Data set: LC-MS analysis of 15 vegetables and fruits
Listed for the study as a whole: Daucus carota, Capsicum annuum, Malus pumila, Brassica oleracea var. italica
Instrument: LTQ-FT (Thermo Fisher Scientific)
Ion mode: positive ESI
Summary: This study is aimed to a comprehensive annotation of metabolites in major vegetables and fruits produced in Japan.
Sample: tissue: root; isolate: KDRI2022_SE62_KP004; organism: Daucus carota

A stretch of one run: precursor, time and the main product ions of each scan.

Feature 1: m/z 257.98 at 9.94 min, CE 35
mz,intensity
198.85,100
199.93,4
203.57,3
210.04,4
210.95,3
212.09,13
216.35,10
216.98,77
229.07,6
230.00,4
234.73,12
237.09,4
239.11,9
239.94,49

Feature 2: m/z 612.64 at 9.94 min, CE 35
mz,intensity
214.95,8
305.50,22
338.41,16
358.19,8
449.43,24
458.85,43
460.68,12
481.82,12
498.67,12
520.36,42
565.61,39
566.96,100
568.80,14
576.37,15
587.34,14
595.63,16
600.79,15
608.37,31

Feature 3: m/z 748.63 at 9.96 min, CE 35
mz,intensity
639.85,9
693.76,22
694.39,100
704.98,89
711.69,25
724.97,21
734.79,28

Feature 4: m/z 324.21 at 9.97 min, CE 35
mz,intensity
212.09,3
268.15,100

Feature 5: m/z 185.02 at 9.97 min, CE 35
mz,intensity
140.93,21
143.00,4
143.89,100
161.78,4
164.21,6
167.04,11

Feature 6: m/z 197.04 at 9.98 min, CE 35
mz,intensity
104.96,96
109.05,10
118.95,43
123.10,9
136.91,22
140.98,30
150.92,72
152.84,38
155.30,21
155.95,100
161.13,12
167.08,29
169.04,22
176.18,26
178.90,83
179.94,12
187.53,11
188.47,19

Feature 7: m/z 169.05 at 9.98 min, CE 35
mz,intensity
127.95,100
145.76,5
148.24,4
150.95,4

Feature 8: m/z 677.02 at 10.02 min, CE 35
mz,intensity
328.98,21
348.89,27
417.87,23
563.09,82
600.49,88
654.27,46
663.78,100

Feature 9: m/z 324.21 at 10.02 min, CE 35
mz,intensity
212.09,3
268.10,100

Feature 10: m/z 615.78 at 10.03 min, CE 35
mz,intensity
257.17,33
280.96,41
483.84,93
502.10,14
527.11,35
555.93,88
561.78,100
563.50,39
570.14,21
571.15,44
592.99,46
610.79,37

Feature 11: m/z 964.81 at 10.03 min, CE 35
mz,intensity
959.70,100

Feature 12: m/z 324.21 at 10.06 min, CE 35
mz,intensity
268.11,100

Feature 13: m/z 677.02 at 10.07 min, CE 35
mz,intensity
492.52,9
530.19,26
571.33,12
656.16,56
660.82,39
669.03,100

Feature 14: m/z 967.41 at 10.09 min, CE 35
mz,intensity
765.78,100
942.08,86

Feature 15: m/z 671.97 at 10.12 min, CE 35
mz,intensity
216.16,50
366.65,43
411.00,63
615.01,35
628.82,100
668.62,54

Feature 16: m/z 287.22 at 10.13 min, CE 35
mz,intensity
148.82,21
157.19,24
162.92,17
172.95,13
189.00,27
198.91,40
225.09,49
231.14,19
240.95,24
242.92,15
245.81,100
246.62,14
251.02,20
258.83,28
264.14,15
269.10,77
269.88,16
280.08,18

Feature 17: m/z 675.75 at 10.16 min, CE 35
mz,intensity
560.71,67
574.16,38
626.16,100
647.55,30

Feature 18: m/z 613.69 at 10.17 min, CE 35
mz,intensity
270.57,100
454.94,21
464.27,51
554.76,64
558.33,42

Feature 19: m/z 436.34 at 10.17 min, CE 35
mz,intensity
390.91,100

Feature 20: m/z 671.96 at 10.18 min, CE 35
mz,intensity
329.19,50
455.24,31
486.20,16
639.21,100
642.99,24

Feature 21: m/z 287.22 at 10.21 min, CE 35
mz,intensity
124.28,8
124.92,7
163.17,16
198.99,15
223.01,12
224.91,20
231.23,12
242.99,15
245.94,24
251.21,9
258.91,15
263.94,15
265.45,18
267.00,10
269.01,100
270.16,14
278.02,12
286.97,11

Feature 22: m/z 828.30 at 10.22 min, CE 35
mz,intensity
288.21,7
306.31,23
324.17,28
341.95,24
366.56,4
450.33,13
468.09,10
486.12,67
612.42,23
630.21,14
648.21,100
648.86,8
666.07,45
810.53,14

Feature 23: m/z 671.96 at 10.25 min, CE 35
mz,intensity
548.06,26
585.44,9
605.39,19
653.19,100
654.27,52
659.67,38

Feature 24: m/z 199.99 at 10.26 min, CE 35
mz,intensity
158.86,100
182.16,10
191.35,10

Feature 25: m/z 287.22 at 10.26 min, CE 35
mz,intensity
146.98,6
149.15,12
170.18,7
179.22,8
187.00,10
199.13,9
200.97,6
213.12,7
223.12,11
224.82,6
231.12,7
241.15,18
245.97,29
267.22,14
269.12,100
269.89,6
278.50,12
286.91,6

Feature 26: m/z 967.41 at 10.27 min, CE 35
mz,intensity
325.13,27
648.75,27
795.10,11
894.09,100
927.52,51

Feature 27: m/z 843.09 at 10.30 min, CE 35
mz,intensity
662.14,22
760.54,100

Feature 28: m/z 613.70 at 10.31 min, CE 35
mz,intensity
356.52,8
383.04,16
449.49,8
467.11,54
499.33,33
511.14,10
566.74,18
567.95,16
573.03,23
590.56,100
595.17,29

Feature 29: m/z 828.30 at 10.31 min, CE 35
mz,intensity
251.96,6
287.98,14
306.08,9
324.25,18
342.08,7
432.49,4
450.23,4
486.24,51
504.48,6
648.31,100
664.60,4
666.27,25
672.51,5
734.10,6
745.74,7
763.98,8
765.45,4
778.71,26

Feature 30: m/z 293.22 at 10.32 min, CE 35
mz,intensity
147.07,100
179.01,8
181.22,8
186.90,7
233.88,6
237.11,22
247.01,38
251.01,7
252.02,12
252.88,11
257.28,9
264.68,8
265.48,10
270.08,10
275.23,45
278.19,10
283.56,8
284.73,24

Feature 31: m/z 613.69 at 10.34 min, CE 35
mz,intensity
311.33,17
399.53,46
466.01,25
467.46,100
500.43,57
512.37,25
514.37,56
534.99,44
540.37,61
541.05,92
551.73,44
559.42,28
567.19,68
567.97,42
578.16,40

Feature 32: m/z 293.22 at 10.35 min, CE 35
mz,intensity
100.76,6
129.90,6
147.01,100
177.11,4
194.84,4
209.34,7
213.14,7
227.17,3
229.32,7
236.89,9
246.98,48
251.07,10
252.03,17
264.76,16
275.16,44
276.01,4
281.03,4
283.02,7

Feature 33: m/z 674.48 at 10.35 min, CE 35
mz,intensity
482.82,33
527.23,13
528.01,43
581.75,78
609.92,100
628.44,70
655.75,47

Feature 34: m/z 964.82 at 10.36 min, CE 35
mz,intensity
632.89,54
802.37,100
884.46,28

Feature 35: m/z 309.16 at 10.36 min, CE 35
mz,intensity
147.06,4
225.03,16
262.99,5
273.12,27
291.14,100

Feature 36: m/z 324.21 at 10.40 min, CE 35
mz,intensity
212.04,3
268.12,100

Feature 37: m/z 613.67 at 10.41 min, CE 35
mz,intensity
413.06,11
466.31,9
467.09,100
543.98,38
549.19,8
581.72,16
582.51,11
595.97,69

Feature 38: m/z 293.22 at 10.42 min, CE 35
mz,intensity
100.86,8
147.02,100
148.92,7
179.33,5
187.09,4
213.28,15
219.11,5
237.08,17
246.01,8
247.05,58
247.93,6
249.19,4
249.95,7
257.27,4
271.38,17
272.37,5
275.16,53
276.94,8

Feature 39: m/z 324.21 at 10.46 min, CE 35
mz,intensity
212.06,3
268.13,100

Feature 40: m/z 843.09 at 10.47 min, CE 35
mz,intensity
590.96,31
658.85,18
675.39,59
759.06,100
775.34,19
796.82,63

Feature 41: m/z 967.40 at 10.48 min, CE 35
mz,intensity
883.16,100
894.17,82
943.60,100

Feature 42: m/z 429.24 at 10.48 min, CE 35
mz,intensity
215.41,30
234.22,30
247.32,51
269.23,23
274.66,19
276.18,11
289.24,88
293.12,19
331.19,11
340.99,60
346.26,31
347.21,26
357.59,48
371.04,47
383.06,92
388.31,41
393.26,18
411.21,100

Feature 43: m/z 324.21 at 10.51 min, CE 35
mz,intensity
223.07,6
268.11,100

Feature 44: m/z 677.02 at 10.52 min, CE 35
mz,intensity
423.26,8
425.08,46
468.35,14
493.21,38
508.99,33
525.20,51
529.95,14
531.19,53
546.68,17
575.20,17
579.85,10
590.46,62
591.18,8
592.76,100
593.44,32
630.36,44
630.98,93
659.36,12

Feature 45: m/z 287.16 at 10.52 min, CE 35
mz,intensity
124.69,13
147.13,13
163.16,22
169.03,12
186.91,12
191.01,18
200.18,13
215.24,15
217.01,15
222.99,26
225.01,32
231.31,13
240.83,25
243.03,39
244.10,15
245.76,14
269.16,100
270.31,23

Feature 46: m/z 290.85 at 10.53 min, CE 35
mz,intensity
206.78,100
223.01,6

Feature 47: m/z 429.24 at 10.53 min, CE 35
mz,intensity
129.99,13
206.65,11
208.77,11
233.74,10
239.19,16
259.51,22
274.72,52
276.74,100
292.78,81
340.95,14
344.74,60
361.00,26
361.93,12
383.80,12
393.70,32
409.42,21
410.53,56
411.36,31

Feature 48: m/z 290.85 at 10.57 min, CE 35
mz,intensity
206.78,100

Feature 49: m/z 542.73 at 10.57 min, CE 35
mz,intensity
290.81,11
374.78,9
390.79,4
458.52,100

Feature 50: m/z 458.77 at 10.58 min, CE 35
mz,intensity
206.70,13
290.76,100
374.37,13
375.03,28

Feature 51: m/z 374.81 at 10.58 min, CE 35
mz,intensity
206.87,3
222.92,27
290.70,100
306.89,3

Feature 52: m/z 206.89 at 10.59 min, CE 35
mz,intensity
122.76,100

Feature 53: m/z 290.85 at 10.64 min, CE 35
mz,intensity
206.78,100

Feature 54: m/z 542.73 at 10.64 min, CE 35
mz,intensity
290.72,13
374.57,8
458.48,100

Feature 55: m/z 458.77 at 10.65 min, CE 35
mz,intensity
206.82,13
290.78,100
374.65,30

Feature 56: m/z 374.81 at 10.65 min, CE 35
mz,intensity
222.92,8
290.71,100

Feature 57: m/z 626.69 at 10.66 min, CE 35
mz,intensity
458.55,17
542.56,100

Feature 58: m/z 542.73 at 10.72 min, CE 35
mz,intensity
290.71,12
374.65,6
458.50,100

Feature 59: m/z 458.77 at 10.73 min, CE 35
mz,intensity
206.75,16
290.71,100
374.64,25

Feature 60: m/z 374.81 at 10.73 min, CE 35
mz,intensity
223.04,4
290.73,100

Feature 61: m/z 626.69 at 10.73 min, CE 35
mz,intensity
458.51,17
542.44,100

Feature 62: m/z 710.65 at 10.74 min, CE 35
mz,intensity
290.78,6
458.52,26
542.52,100
625.85,3
626.47,21

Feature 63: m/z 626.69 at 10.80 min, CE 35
mz,intensity
458.58,16
540.59,6
542.55,100

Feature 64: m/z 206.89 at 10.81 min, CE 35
mz,intensity
122.77,100

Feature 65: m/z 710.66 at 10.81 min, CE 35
mz,intensity
290.75,8
374.64,3
458.51,26
540.49,3
542.54,100
624.46,23
626.36,94
663.63,6
668.59,4

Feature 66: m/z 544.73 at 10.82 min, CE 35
mz,intensity
290.76,6
292.72,8
376.56,5
458.51,17
460.46,100

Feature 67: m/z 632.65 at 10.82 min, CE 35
mz,intensity
380.68,8
464.57,34
548.39,100

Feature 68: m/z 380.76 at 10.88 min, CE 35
mz,intensity
296.73,100

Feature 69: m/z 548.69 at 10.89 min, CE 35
mz,intensity
380.68,21
464.55,100

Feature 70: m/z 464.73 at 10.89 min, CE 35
mz,intensity
380.66,100

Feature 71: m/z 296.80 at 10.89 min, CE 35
mz,intensity
212.78,100

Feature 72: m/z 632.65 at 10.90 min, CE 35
mz,intensity
380.68,7
464.62,29
548.46,100

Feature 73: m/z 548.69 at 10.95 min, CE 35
mz,intensity
380.72,20
464.63,100

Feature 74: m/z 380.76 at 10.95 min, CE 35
mz,intensity
296.70,100
